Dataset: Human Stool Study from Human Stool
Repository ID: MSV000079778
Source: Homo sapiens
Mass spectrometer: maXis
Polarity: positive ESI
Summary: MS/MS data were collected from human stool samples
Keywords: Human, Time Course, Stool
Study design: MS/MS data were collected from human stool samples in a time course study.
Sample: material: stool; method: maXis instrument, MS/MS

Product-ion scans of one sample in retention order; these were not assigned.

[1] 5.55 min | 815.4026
m/z	relative abundance [%]
120.0810	100
253.1276	84
235.1143	59
156.0764	44
258.1082	34
546.2736	34
815.4078	28
129.0638	22
110.0709	22
254.1275	19
171.1084	19
201.1189	19
129.1020	18
664.3021	18
727.3640	17
329.1408	17
489.2366	15
102.0527	14

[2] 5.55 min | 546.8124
m/z	relative abundance [%]
173.1277	100
129.1016	57
132.1001	42
244.1245	41
231.1648	37
120.0807	35
201.1217	30
316.1457	30
226.1152	29
159.1107	27
444.2380	18
153.1050	17
110.0709	17
233.1581	16
296.1181	16
419.2258	15
444.2926	15
157.1305	14

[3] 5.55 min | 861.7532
m/z	relative abundance [%]
110.0719	100
446.2574	88
248.1550	76
120.0798	64
337.1971	56
408.2292	49
266.1235	48
129.1002	46
365.1827	46
436.2260	44
622.2879	38
209.1032	37
147.1109	36
245.1182	35
272.1194	35
136.0769	33
209.1365	32
366.1890	32

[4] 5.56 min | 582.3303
m/z	relative abundance [%]
209.0992	100
110.0695	93
120.0811	65
205.1154	58
157.1311	57
129.1012	50
209.1378	45
201.1230	43
169.0947	42
391.1933	40
322.1803	38
231.1075	34
244.1215	32
159.0864	30
158.1395	29
173.1268	29
187.1064	29
136.0746	27

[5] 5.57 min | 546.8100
m/z	relative abundance [%]
173.1246	100
201.1201	71
180.0991	53
120.0802	53
129.0995	47
159.1105	42
244.1258	41
132.0997	32
110.0700	32
171.1112	31
157.1317	31
261.1592	28
174.1295	26
231.1690	24
226.1154	20
233.1595	19
374.1885	18
166.0835	18

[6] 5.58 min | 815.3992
m/z	relative abundance [%]
253.1260	100
120.0787	82
156.0762	81
235.1156	46
258.1059	39
110.0721	33
546.2762	32
254.1301	24
199.1021	22
230.1477	22
312.1896	21
546.7642	20
571.2587	18
692.3588	18
129.0984	18
171.1080	18
603.7912	18
102.0560	17

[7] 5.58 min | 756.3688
m/z	relative abundance [%]
217.1154	100
120.0803	34
187.1036	20
129.1015	15
159.0900	15
110.0702	15
237.1260	15
201.0829	14
185.1626	14
218.1171	14
181.0920	13
171.1105	13
503.2292	12
350.1364	11
173.0882	11
272.1234	10
157.1337	10
216.0958	10

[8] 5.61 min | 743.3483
m/z	relative abundance [%]
136.0739	100
110.0715	81
159.0734	50
187.1062	45
147.1151	40
120.0796	40
137.0789	37
699.2894	37
279.1664	37
258.1066	35
187.0679	33
244.1243	33
280.1329	31
203.1342	30
235.1119	30
593.3314	30
159.0928	30
209.1037	28

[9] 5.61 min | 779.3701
m/z	relative abundance [%]
136.0748	100
258.1054	64
129.0649	45
393.1768	38
566.3065	36
180.0986	36
102.0546	34
279.1664	33
695.3506	32
129.0981	29
187.0701	27
251.1240	27
221.0896	25
292.1192	25
421.1670	25
230.1089	25
120.0782	23
209.1013	23

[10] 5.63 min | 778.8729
m/z	relative abundance [%]
258.1094	100
129.0682	41
129.1027	41
566.3122	41
136.0771	40
221.0886	35
159.0933	33
110.0719	29
237.1264	25
279.1655	25
286.1581	24
298.1687	24
168.1001	23
195.0776	23
305.1106	23
205.1205	22
330.1525	20
292.1282	20

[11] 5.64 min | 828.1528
m/z	relative abundance [%]
714.8819	100
323.1704	94
438.2332	80
226.1183	67
195.1116	62
535.2858	60
714.3795	59
155.0813	56
116.0706	54
302.1508	45
120.0814	45
212.1018	39
126.0558	38
318.1472	37
729.3876	35
217.1289	34
702.3570	33
632.3383	31

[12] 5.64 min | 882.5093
m/z	relative abundance [%]
286.1764	100
169.0953	38
180.1013	35
227.1761	35
714.3733	31
217.1341	30
217.1125	26
199.1834	26
302.1398	25
195.1125	24
189.1222	23
249.1319	23
141.1024	22
187.1095	22
126.0529	22
213.1556	21
387.2176	20
593.3354	20

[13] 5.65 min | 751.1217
m/z	relative abundance [%]
253.1312	100
110.0731	96
209.1041	92
120.0826	75
181.1083	72
235.1209	68
156.0775	64
129.1022	54
136.0790	40
265.1201	34
254.1340	29
171.1148	26
182.1101	23
400.2012	20
159.0806	19
237.1281	19
248.1164	17
207.1218	17

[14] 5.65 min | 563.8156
m/z	relative abundance [%]
120.0829	100
173.1292	66
110.0724	55
129.1036	43
166.0898	36
181.1098	34
143.1145	31
209.1001	31
102.0704	28
168.1054	26
363.2068	23
244.1279	22
180.1032	22
261.1600	22
417.2197	21
201.1229	20
345.1094	19
386.2459	19

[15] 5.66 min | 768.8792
m/z	relative abundance [%]
209.1052	100
253.1310	61
120.0820	57
156.0774	53
181.1101	50
110.0733	36
237.1238	34
192.0783	31
397.1630	30
166.0635	30
210.1064	29
187.0698	28
235.1201	26
129.1032	24
280.1410	23
171.1146	22
281.1417	21
546.2839	20

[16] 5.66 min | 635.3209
m/z	relative abundance [%]
120.0822	100
129.1044	78
217.1199	66
269.1264	38
237.1229	30
110.0731	28
199.1110	23
248.1131	23
395.1575	22
209.1019	21
226.1142	21
229.1242	20
136.0772	19
248.1093	19
180.1011	18
382.1527	18
121.0854	18
186.1236	18

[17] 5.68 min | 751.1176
m/z	relative abundance [%]
120.0815	100
253.1297	100
110.0729	92
156.0773	84
209.1044	67
235.1189	65
136.0775	50
181.1082	43
286.1750	29
129.1028	29
230.1498	27
171.1132	26
187.0727	25
217.1175	25
102.0566	24
282.1371	22
166.0647	21
395.1724	20

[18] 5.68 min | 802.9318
m/z	relative abundance [%]
802.9301	100
217.1183	89
120.0812	56
235.1455	52
110.0727	52
256.1443	51
237.1322	47
209.1413	40
129.1028	32
672.8268	31
253.1235	25
136.0791	24
352.1620	24
251.1493	22
223.1528	21
794.9234	21
521.7755	20
286.1793	19

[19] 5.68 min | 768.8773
m/z	relative abundance [%]
209.1041	100
120.0815	40
110.0736	37
129.1023	36
136.0758	30
235.1193	28
181.1066	27
156.0771	26
397.1691	25
166.0596	23
192.0773	21
121.0813	21
253.1279	19
286.1451	17
395.1593	17
180.1040	16
474.2461	16
297.1121	16

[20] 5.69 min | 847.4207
m/z	relative abundance [%]
217.1183	100
120.0827	36
129.1033	33
212.1381	26
110.0736	24
143.1137	24
513.1682	22
440.1814	22
147.0787	22
644.8566	20
159.0883	20
244.1300	20
385.2450	20
253.1281	19
212.1005	19
409.2790	19
636.2978	19
654.6965	19

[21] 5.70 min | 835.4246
m/z	relative abundance [%]
318.1689	100
199.1088	40
319.1702	20
171.1155	20
120.0833	19
300.1603	19
282.1462	17
221.1161	14
465.2329	13
329.1447	11
180.1038	10
110.0721	10
258.1088	8
181.1034	7
185.0937	7
667.8326	7
231.1017	7
129.0684	7

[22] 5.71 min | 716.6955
m/z	relative abundance [%]
136.0782	100
159.0781	29
248.1610	25
446.2661	21
187.0721	19
120.0827	18
147.1134	14
141.0672	13
129.1041	12
137.0815	11
129.0667	10
230.1493	10
329.1509	10
221.0951	10
181.1004	9
193.0992	8
110.0745	8
286.1778	8

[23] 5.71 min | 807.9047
m/z	relative abundance [%]
120.0824	100
156.0785	67
110.0735	60
253.1318	59
129.1053	38
136.0772	34
235.1224	32
337.2018	32
235.1430	28
436.2343	27
209.1060	23
171.1159	23
249.1349	22
673.3162	21
217.1179	21
199.1115	21
365.1990	21
213.1612	20

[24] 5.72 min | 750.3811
m/z	relative abundance [%]
136.0779	100
110.0737	92
159.0900	67
129.1044	60
156.0798	59
159.0813	58
253.1318	52
187.0733	48
120.0824	48
235.1203	37
137.0819	24
180.1069	24
181.1058	24
293.1853	24
254.1396	23
412.1884	23
142.0490	22
209.1086	21

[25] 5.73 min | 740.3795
m/z	relative abundance [%]
258.1123	100
136.0779	98
446.2667	76
187.0737	53
120.0832	49
129.0690	43
248.1637	41
102.0580	39
159.0786	26
221.0954	25
129.1043	24
147.1151	24
230.1527	22
593.3322	18
680.3699	18
265.1232	16
282.1485	16
137.0803	16

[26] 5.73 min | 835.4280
m/z	relative abundance [%]
318.1705	100
199.1101	47
120.0831	31
465.2448	25
221.1165	22
319.1743	21
258.1129	12
300.1561	12
181.1057	11
283.1506	10
714.9001	10
180.1032	10
185.1649	9
282.1484	9
129.1069	9
203.1069	9
121.0857	9
185.0968	8

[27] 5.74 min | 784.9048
m/z	relative abundance [%]
217.1215	100
120.0839	16
218.1234	11
364.1926	10
258.1111	6
727.3853	6
329.1497	6
199.1109	5
201.0905	5
187.1113	5
180.1042	5
102.0563	5
129.0677	4
129.1051	4
594.3135	3
217.1665	3
365.1962	3
245.1367	3

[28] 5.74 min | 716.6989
m/z	relative abundance [%]
136.0780	100
159.0791	61
446.2645	43
187.0736	40
248.1626	36
129.1058	34
120.0830	32
147.1125	27
169.1009	27
221.0953	26
141.0672	22
193.1013	22
207.1146	22
226.1225	21
680.3704	19
209.1081	19
129.0679	17
185.1254	17

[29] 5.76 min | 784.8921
m/z	relative abundance [%]
217.1182	100
120.0814	17
218.1215	13
364.1855	9
199.1070	6
329.1423	5
258.1088	5
129.0668	4
245.1278	3
219.1227	3
201.0871	2
365.1926	2
346.1742	2

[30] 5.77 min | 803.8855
m/z	relative abundance [%]
136.0755	100
235.1434	75
253.1182	54
673.3223	45
256.1429	39
263.1366	39
672.8196	35
284.1360	34
166.0872	29
159.0923	27
120.0811	26
782.3577	22
673.8168	21
236.1477	20
217.1162	18
664.3116	17
546.7642	17
137.0779	15

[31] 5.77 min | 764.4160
m/z	relative abundance [%]
302.1484	100
303.1508	24
465.2105	22
120.0823	19
136.0763	17
209.1022	10
110.0708	10
205.0982	9
417.7176	7
129.1019	7
201.1229	7
188.0713	6
466.2101	6
199.1044	5
137.0793	5
315.1314	5
261.1210	5
181.1080	5

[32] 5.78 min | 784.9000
m/z	relative abundance [%]
217.1204	100
120.0826	16
218.1231	11
364.1895	8
258.1097	5
199.1092	4
129.0672	4
329.1475	3
245.1285	2

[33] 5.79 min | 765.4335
m/z	relative abundance [%]
302.1516	100
136.0760	24
303.1532	19
110.0725	17
465.2201	15
205.0985	12
209.1036	12
120.0824	9
181.1072	8
188.0728	6
244.0928	6
466.2211	6
261.1259	6
171.1146	6
233.1309	5
159.0873	5
129.1055	5
265.1130	5

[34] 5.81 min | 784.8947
m/z	relative abundance [%]
217.1183	100
120.0817	16
218.1211	12
364.1875	8
329.1449	5
258.1091	5
199.1072	4
129.0668	3
489.2476	2

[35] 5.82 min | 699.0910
m/z	relative abundance [%]
136.0759	100
120.0817	37
253.1285	37
159.0776	28
156.0766	25
221.0917	22
141.0673	20
235.1192	19
217.1179	16
187.0726	15
102.0567	12
110.0725	12
546.2775	11
129.1035	11
258.1117	9
265.1220	9
207.1117	9
137.0804	9

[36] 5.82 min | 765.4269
m/z	relative abundance [%]
302.1496	100
136.0771	26
120.0805	25
209.1025	22
303.1515	21
110.0723	18
129.1031	17
465.2186	15
237.1252	14
235.1218	12
258.1057	11
231.0999	11
181.1038	10
188.0692	9
497.2115	8
126.0911	7
265.1227	7
315.1306	7

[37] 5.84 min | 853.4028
m/z	relative abundance [%]
199.1394	100
136.0731	81
171.1455	78
672.8071	39
673.3093	32
253.1131	25
284.1322	23
166.0817	22
754.3395	21
754.8419	21
256.1367	19
362.1984	18
673.8050	15
120.0783	14
546.7505	13
159.0872	12
261.1164	11
755.3430	11

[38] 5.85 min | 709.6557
m/z	relative abundance [%]
217.1131	100
110.0691	48
209.0982	45
120.0783	35
181.1045	33
136.0728	16
218.1150	15
199.1004	12
395.1615	10
129.0998	8
269.1178	8
245.1206	7
248.1034	7
367.1584	7
166.0560	7
121.0844	7
171.1096	6
185.0868	6

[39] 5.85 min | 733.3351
m/z	relative abundance [%]
217.1129	100
209.0972	72
120.0785	38
181.1046	24
280.1327	21
192.0707	19
110.0697	19
136.0788	15
218.1167	13
166.0580	13
187.1031	12
235.1093	11
199.1014	11
466.1888	11
129.0982	11
395.1576	9
102.0551	9
210.1009	8

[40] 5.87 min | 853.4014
m/z	relative abundance [%]
199.1390	100
171.1450	83
136.0723	77
672.8042	37
673.3090	33
754.3366	29
253.1114	28
256.1362	21
754.8351	20
166.0824	20
362.1981	19
673.8079	19
200.1422	17
284.1333	15
120.0788	12
172.1478	10
755.3368	9
159.0874	9

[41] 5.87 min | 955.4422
m/z	relative abundance [%]
217.1131	100
253.1220	85
258.1041	61
120.0790	49
235.1121	40
156.0728	39
546.2685	38
159.0873	34
129.0626	34
187.0665	22
546.7648	22
102.0524	20
840.4153	20
265.1193	17
428.2364	17
136.0741	17
218.1142	17
245.1225	17

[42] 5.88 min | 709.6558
m/z	relative abundance [%]
217.1133	100
136.0732	47
110.0698	45
120.0778	37
209.0982	35
181.1036	33
210.1024	22
129.0982	16
395.1614	14
266.1190	11
180.0979	11
365.1832	10
248.1081	10
201.0868	9
212.1312	9
166.0827	9
167.1172	9
230.1440	9

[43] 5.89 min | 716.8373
m/z	relative abundance [%]
136.0737	100
120.0798	87
258.1032	87
217.1143	84
156.0731	72
253.1236	65
235.1140	45
102.0533	44
129.0636	37
110.0696	36
129.1001	34
159.0872	32
187.0687	27
265.1118	26
247.1045	25
237.1188	18
230.1102	17
221.0864	17

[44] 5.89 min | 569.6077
m/z	relative abundance [%]
120.0791	100
166.0828	81
171.1460	80
136.0731	71
199.1400	39
424.2489	34
256.1389	27
300.1772	25
284.1330	21
159.0874	20
253.1145	20
130.0622	18
137.0732	15
167.0854	15
550.3387	14
207.1101	14
549.3312	13
121.0807	12

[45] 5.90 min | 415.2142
m/z	relative abundance [%]
137.0573	100
139.0484	68
121.0376	18
415.2136	16
138.0617	14
136.0586	7
122.0327	7
288.1151	4
129.0994	4
140.0496	4
157.0998	4
120.0806	4
179.0642	4
413.2759	3
226.1316	3
254.1216	3
107.0503	3
136.1214	3

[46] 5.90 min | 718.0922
m/z	relative abundance [%]
217.1137	100
136.0734	97
120.0783	93
253.1229	62
156.0740	58
258.1030	52
235.1152	50
110.0695	50
159.0884	40
129.1002	36
265.1127	28
247.1014	26
221.0879	24
546.2675	24
102.0540	21
187.0672	19
129.0643	19
293.1135	17

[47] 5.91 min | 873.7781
m/z	relative abundance [%]
186.1198	100
458.1747	39
417.7101	22
217.1206	22
214.1129	22
329.1396	21
762.4047	20
187.1240	19
834.4077	17
655.8444	15
217.0805	14
136.0735	14
141.1017	13
225.0747	13
215.1122	13
312.1169	13
300.1380	12
115.0854	12

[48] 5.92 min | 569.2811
m/z	relative abundance [%]
120.0814	100
136.0753	66
166.0857	62
171.1484	52
424.2558	39
549.3422	31
300.1777	31
159.0916	28
199.1440	23
235.1107	23
253.1188	21
256.1429	19
130.0653	18
110.0712	16
299.1740	14
267.1447	13
125.0691	13
316.1745	13

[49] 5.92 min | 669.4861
m/z	relative abundance [%]
227.1737	100
199.1796	48
326.2425	44
213.1574	30
120.0811	26
231.1674	24
133.0848	23
136.0737	23
440.3289	23
209.0984	22
129.1020	21
110.0705	19
439.3303	18
187.1066	17
181.1094	16
340.2566	16
185.1661	15
180.0983	15

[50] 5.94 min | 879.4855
m/z	relative abundance [%]
302.1492	100
303.1524	25
465.2147	19
136.0743	13
205.0970	8
597.8466	7
261.1210	7
466.2206	7
304.1536	7
534.3193	6
201.1230	6
183.1127	6
171.1127	6
233.1289	6
120.0817	5
229.1210	5
598.3389	5
564.2903	5

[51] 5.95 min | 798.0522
m/z	relative abundance [%]
231.0972	100
136.0762	31
171.1500	28
199.1432	23
120.0819	17
232.0994	14
256.1411	11
332.1430	8
172.1152	8
129.1042	8
159.0910	7
200.1466	6
749.8311	6
261.1220	6
333.1552	6
467.2123	6
110.0726	6
201.1209	6

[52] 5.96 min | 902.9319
m/z	relative abundance [%]
136.0770	100
120.0795	49
187.0685	42
129.1047	40
141.0669	40
110.0730	29
159.0772	29
129.0645	28
235.1472	26
282.1362	26
235.1182	26
230.1534	24
199.1470	22
221.0855	21
686.3066	21
350.1329	20
421.1600	20
371.1678	19

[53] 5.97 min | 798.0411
m/z	relative abundance [%]
231.0951	100
136.0745	27
199.1427	25
171.1468	19
232.0961	17
120.0803	10
362.1990	8
332.1380	8
284.1337	7
320.1185	6
256.1428	6
383.1548	5
110.0727	5
317.1821	5
125.0733	5
237.1217	4
181.0991	4
207.1156	4

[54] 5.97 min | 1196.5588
m/z	relative abundance [%]
231.0944	100
199.1413	24
136.0744	23
332.1411	22
171.1470	11
232.0974	11
362.2045	10
233.0993	10
419.1721	8
200.1428	8
120.0843	7
317.1787	7
931.4341	7
841.3794	7
256.1434	6
749.8447	6
536.2025	6
383.1500	6

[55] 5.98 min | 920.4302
m/z	relative abundance [%]
258.1051	100
136.0759	91
187.0674	66
371.1646	62
129.0645	56
120.0794	51
458.1995	43
237.1200	40
102.0545	38
110.0694	37
230.1092	35
235.1123	33
686.3016	33
282.1414	33
428.2344	32
244.1323	31
259.1070	30
129.1009	29

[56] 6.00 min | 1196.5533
m/z	relative abundance [%]
231.0934	100
136.0741	34
199.1402	28
362.1990	17
171.1479	14
332.1423	12
232.0950	10
333.1451	9
201.1193	8
233.1011	7
383.1522	7
419.1765	7
172.1503	7
302.1170	6
408.1480	6
750.3345	6
155.0670	6
831.8459	6

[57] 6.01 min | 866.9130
m/z	relative abundance [%]
217.1148	100
136.0742	39
258.1052	32
120.0802	30
129.1027	21
110.0725	20
102.0557	16
156.0753	14
221.0881	14
292.1242	13
618.2748	13
388.1945	12
167.1192	12
187.1086	12
259.1002	12
159.0752	11
421.1666	11
260.1090	11

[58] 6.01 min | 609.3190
m/z	relative abundance [%]
180.0991	100
110.0712	60
120.0780	59
159.0895	46
303.1647	43
124.0716	33
319.1613	33
194.0756	28
136.0748	28
244.1245	25
301.1503	25
129.1051	25
240.1269	24
130.0649	24
484.2361	23
593.3275	22
286.1383	21
300.1562	21

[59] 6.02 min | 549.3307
m/z	relative abundance [%]
300.1756	100
299.1689	55
549.3315	29
301.1807	26
425.2570	21
424.2490	18
426.2648	9
302.1819	6
120.0795	3
126.0857	3
187.1048	2
227.1490	2
180.0953	2
177.1091	2
407.2419	2
164.0652	2

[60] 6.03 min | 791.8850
m/z	relative abundance [%]
231.1289	100
120.0773	21
129.0983	12
232.1329	11
134.0784	11
245.1234	8
258.1052	7
201.1153	7
378.1948	6
170.0508	6
233.1275	5
213.1203	5
789.2753	5
201.0821	5
129.0663	5
342.1243	5
259.1429	5
110.0719	5

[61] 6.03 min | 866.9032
m/z	relative abundance [%]
120.0796	100
136.0725	85
217.1143	78
258.1028	77
209.0971	55
181.1024	54
102.0548	37
403.1565	36
110.0702	33
129.1016	33
235.1176	33
199.1014	33
187.0698	32
221.0891	32
187.1029	30
230.1460	30
185.1297	28
243.1031	27

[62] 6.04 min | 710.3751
m/z	relative abundance [%]
710.3752	100
585.2940	63
120.0780	44
217.1091	39
110.0688	29
586.2998	22
129.0996	19
181.1006	17
201.1117	15
708.4305	14
209.0972	14
291.1546	13
180.0950	13
229.1122	13
460.2207	13
136.0738	13
708.3693	12
293.1190	12

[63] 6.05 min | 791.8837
m/z	relative abundance [%]
231.1293	100
120.0793	22
232.1317	12
329.1425	12
159.0787	10
180.0994	10
134.0761	9
136.0724	8
302.1458	8
245.1229	8
207.1121	8
292.1385	7
110.0692	7
258.0987	7
187.0993	7
355.1692	6
783.3962	6
186.1189	6

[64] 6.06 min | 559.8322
m/z	relative abundance [%]
173.1247	100
110.0690	98
129.1008	96
231.1663	79
261.1524	68
201.1164	55
226.1122	52
332.1876	44
185.1309	42
295.0956	38
297.1169	37
244.1266	36
120.0801	35
219.1162	33
271.1046	32
233.1210	31
128.1002	30
486.2628	30

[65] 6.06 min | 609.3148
m/z	relative abundance [%]
180.0986	100
303.1637	42
468.2392	22
136.0742	19
129.0998	17
181.1007	16
549.1440	12
304.1675	11
484.2331	11
166.0821	11
164.0715	11
182.0785	11
124.0757	10
486.2555	9
593.3134	9
120.0812	9
485.2350	9
244.1316	9

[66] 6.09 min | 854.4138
m/z	relative abundance [%]
401.2017	100
213.0850	97
136.0747	70
284.1222	68
199.1417	47
171.1490	36
120.0813	27
256.1423	26
189.1205	23
383.1910	21
402.2038	20
362.2065	18
110.0712	16
750.3419	16
118.0845	16
230.1199	16
187.0669	15
129.1026	15

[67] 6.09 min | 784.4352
m/z	relative abundance [%]
217.1180	100
120.0819	94
129.1035	93
244.1257	80
136.0739	53
173.1271	50
133.0868	44
258.1061	42
187.0701	40
251.1407	38
229.1192	38
784.4306	37
258.1601	37
110.0706	36
218.1129	35
592.3167	35
209.0994	33
121.0876	32

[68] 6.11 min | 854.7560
m/z	relative abundance [%]
213.0879	100
136.0773	69
199.1465	57
401.2054	51
171.1507	41
284.1311	33
402.2086	29
383.1971	24
502.2602	22
201.1288	18
362.2059	17
120.0817	17
261.1271	15
118.0882	15
161.0975	15
831.3763	15
749.8556	14
322.1866	14

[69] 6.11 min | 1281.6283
m/z	relative abundance [%]
401.2041	100
402.2097	39
502.2484	32
199.1438	25
284.1246	24
213.0860	18
136.0755	15
874.4202	14
403.2035	13
171.1489	12
385.1788	12
503.2499	12
1101.5244	11
314.1358	11
171.0768	10
1108.5190	10
472.2017	10
285.1249	10

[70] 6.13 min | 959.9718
m/z	relative abundance [%]
217.1214	100
218.1236	15
136.0768	13
364.1936	13
120.0841	12
407.1669	7
451.2239	7
365.1914	6
607.2366	5
245.1303	5
171.1138	5
478.1999	5
634.3129	5
157.1374	4
843.4290	4
842.9084	4
598.2578	4
121.0891	4

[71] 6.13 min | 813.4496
m/z	relative abundance [%]
201.1266	100
183.1143	53
136.0771	45
229.1195	37
698.3640	33
491.2594	31
211.1112	25
159.0938	24
120.0828	22
284.1426	22
492.2663	20
202.1286	18
491.7643	18
129.1049	17
137.0828	16
102.0686	16
187.0745	15
540.3028	15

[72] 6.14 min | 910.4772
m/z	relative abundance [%]
213.1618	100
185.1673	53
312.2310	37
313.2368	22
235.1482	21
166.0887	20
284.1397	20
120.0832	15
214.1639	14
475.2953	14
110.0721	14
256.1429	12
159.0932	11
243.1573	11
180.1065	10
187.1118	10
445.2097	9
664.3278	9

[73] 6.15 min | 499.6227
m/z	relative abundance [%]
129.1039	100
173.1321	43
177.1125	41
133.0900	41
244.1318	39
144.0806	37
345.1463	34
226.1161	28
209.0954	21
299.2243	21
304.1742	20
194.0833	20
198.1268	19
120.0866	19
161.0662	17
183.1236	17
179.1105	17
494.2961	17

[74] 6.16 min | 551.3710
m/z	relative abundance [%]
426.2844	100
301.1969	73
551.3703	53
427.2873	35
300.1888	25
299.1810	13
302.2006	13
549.3543	7
126.0930	6
425.2763	5
428.2901	3
166.0888	3
303.1795	3
424.2674	3
259.1832	3
180.1055	3
303.2031	2
178.0888	2
